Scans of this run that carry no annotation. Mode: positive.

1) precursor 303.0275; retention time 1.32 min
         Peak            mz    norm. int.
            1       233.011            29
            2       218.983           100
            3       190.989            30
            4       190.004             5

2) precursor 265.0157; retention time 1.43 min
         Peak            mz    norm. int.
            1       218.983           100
            2       200.973            18
            3       190.988            71
            4       172.978            10
            5       162.993            17
            6       153.009             4
            7       134.998            10

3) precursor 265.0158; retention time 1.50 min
         Peak            mz    norm. int.
            1       218.984           100
            2       200.973            18
            3       190.989            70
            4       172.978            10
            5       162.994            17
            6       153.010             4
            7       134.999            10

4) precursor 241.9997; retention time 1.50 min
         Peak            mz    norm. int.
            1       218.984            95
            2       190.989           100
            3       162.994            28
            4       153.010            11
            5       134.999            10

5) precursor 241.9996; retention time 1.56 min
         Peak            mz    norm. int.
            1       218.984            92
            2       218.959             3
            3       190.989           100
            4       162.994            28
            5       153.009            10
            6       134.999            12
            7        84.959             7

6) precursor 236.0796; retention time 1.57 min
         Peak            mz    norm. int.
            1       177.066            22
            2       162.043           100
            3       149.011            30

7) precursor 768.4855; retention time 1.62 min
         Peak            mz    norm. int.
            1       214.840            21
            2       212.842           100
            3       173.512            12
            4       148.515            10
            5        80.743             4

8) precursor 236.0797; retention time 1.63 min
         Peak            mz    norm. int.
            1       177.066            19
            2       162.043           100
            3       149.011            31

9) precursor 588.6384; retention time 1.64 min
         Peak            mz    norm. int.
            1       456.956             9
            2       253.755             4
            3       253.029            28
            4       252.036             5
            5       251.031           100
            6       214.843             4
            7       212.851             7
            8       208.973            41
            9       147.850             6
           10       101.860             5

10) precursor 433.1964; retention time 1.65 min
         Peak            mz    norm. int.
            1       236.107             3
            2       236.079           100
            3       234.834             3
            4       192.090             7
            5       181.962             4
            6       177.066            19
            7       162.043             8
            8       149.011            52

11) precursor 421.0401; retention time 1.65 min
         Peak            mz    norm. int.
            1       253.029            14
            2       252.807             7
            3       251.030           100
            4       211.232             5
            5       209.008            11
            6       208.972           100
            7       192.941             6
            8       191.945             7
            9       190.998             9
           10       175.902             5

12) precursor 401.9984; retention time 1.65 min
         Peak            mz    norm. int.
            1       343.753             6
            2       247.912            19
            3       231.988           100
            4       231.938            51
            5       211.918             6
            6       208.972            32

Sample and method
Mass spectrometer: Orbitrap Fusion
Study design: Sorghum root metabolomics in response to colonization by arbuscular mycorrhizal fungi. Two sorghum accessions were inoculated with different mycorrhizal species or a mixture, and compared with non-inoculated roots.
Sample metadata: method: HSS T3 reversed-phase LC, positive ESI, Orbitrap Fusion; run type: pooled QC
Title: Sorghum Root Metabolomics
Accession: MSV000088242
